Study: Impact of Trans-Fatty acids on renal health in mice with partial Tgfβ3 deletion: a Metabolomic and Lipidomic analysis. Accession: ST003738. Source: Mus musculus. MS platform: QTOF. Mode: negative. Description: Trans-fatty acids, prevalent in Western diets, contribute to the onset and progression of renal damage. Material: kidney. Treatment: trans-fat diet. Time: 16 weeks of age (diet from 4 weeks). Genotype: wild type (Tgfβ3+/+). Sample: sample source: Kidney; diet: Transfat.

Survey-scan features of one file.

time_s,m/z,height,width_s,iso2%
940,313.078,1.8e3,120,-
940,881.519,9.8e2,19,-
941,898.488,2.3e3,22,-
941,864.512,2.2e3,22,-
941,984.456,1.1e3,24,-
941,701.459,9.7e2,18,-
942,473.283,2.1e3,203,-
942,299.027,1.9e3,123,-
942,866.465,1.9e3,22,-
942,269.131,1.5e3,444,-
942,283.264,1.1e3,31,-
943,964.482,2.0e3,25,-
943,1025.451,1.5e3,29,-
943,727.458,1.2e3,23,-
943,895.945,1.2e3,320,-
943,1049.446,1.0e3,30,-
944,756.412,1.3e3,20,-
945,827.627,2.3e3,35,-
945,971.507,1.6e3,29,-
946,770.563,3.1e3,56,-
946,297.047,1.8e3,164,-
946,751.474,9.8e2,21,-
947,736.528,2.2e3,22,-
947,1008.535,1.6e3,80,-
947,746.383,1.6e3,21,-
947,1002.525,1.1e3,59,-
947,1044.509,9.6e2,35,-
948,373.045,1.3e3,145,-
948,123.004,1.2e3,30,-
949,813.538,2.8e3,13,-
950,761.576,3.3e3,13,-
950,828.627,1.3e3,25,-
951,976.521,2.0e3,41,-
951,896.607,1.3e3,14,-
951,492.970,9.9e2,42,-
952,815.600,3.0e3,42,-
952,809.609,3.0e3,47,-
952,788.535,2.0e3,8,-
952,990.564,1.7e3,40,-
952,820.565,1.2e3,44,-
953,1031.536,1.8e3,36,-
954,1014.708,2.5e3,27,-
954,882.577,1.0e3,7,-
954,236.951,9.8e2,52,-
956,636.557,2.8e3,14,-
956,1000.521,1.6e3,37,-
956,977.522,1.2e3,62,-
956,129.936,1.0e3,84,-
957,900.578,1.7e3,43,-
957,735.474,1.4e3,9,-
957,819.592,1.1e3,33,-
957,960.544,9.7e2,31,-
958,966.563,2.1e3,45,-
958,1007.537,1.9e3,47,-
958,991.564,1.2e3,31,-
958,68.996,1.1e3,9,-
959,882.596,1.4e3,5,-
959,1032.537,1.2e3,34,-
959,1001.526,1.1e3,34,-
959,816.598,9.9e2,24,-
960,846.457,1.2e3,19,-
960,187.941,1.1e3,44,-
961,980.129,1.6e3,122,-
962,105.014,2.4e3,83,-
962,221.025,1.6e3,124,-
962,845.452,1.1e3,13,-
964,871.572,3.2e3,16,-
964,962.140,1.9e3,124,-
964,850.579,1.4e3,18,-
965,718.538,1.8e3,16,-
965,984.532,1.6e3,41,63
965,948.156,1.3e3,261,-
965,150.962,1.1e3,28,-
966,818.588,2.1e3,35,-
966,889.122,1.1e3,120,-
967,979.130,2.8e3,106,-
967,704.554,1.1e3,28,-
967,869.565,1.1e3,9,-
967,128.933,1.0e3,11,-
968,1015.545,1.4e3,38,-
969,90.998,1.5e3,131,-
969,166.994,1.0e3,52,-
970,903.114,3.4e3,108,-
970,950.152,1.1e3,31,-
970,1052.516,9.7e2,26,-
971,1042.670,1.5e3,18,-
971,208.983,9.8e2,18,-
972,828.094,2.8e3,205,-
972,1028.056,1.6e3,11,-
972,725.479,9.7e2,15,-
973,974.568,1.7e3,27,-
973,850.556,1.0e3,8,-
973,329.029,1.0e3,27,-
973,1036.993,9.7e2,54,-
974,871.602,2.5e3,8,-
974,270.971,2.0e3,198,-
974,853.641,1.6e3,29,-
974,964.138,1.4e3,123,-
974,949.158,1.1e3,119,-
976,727.474,2.9e3,20,-
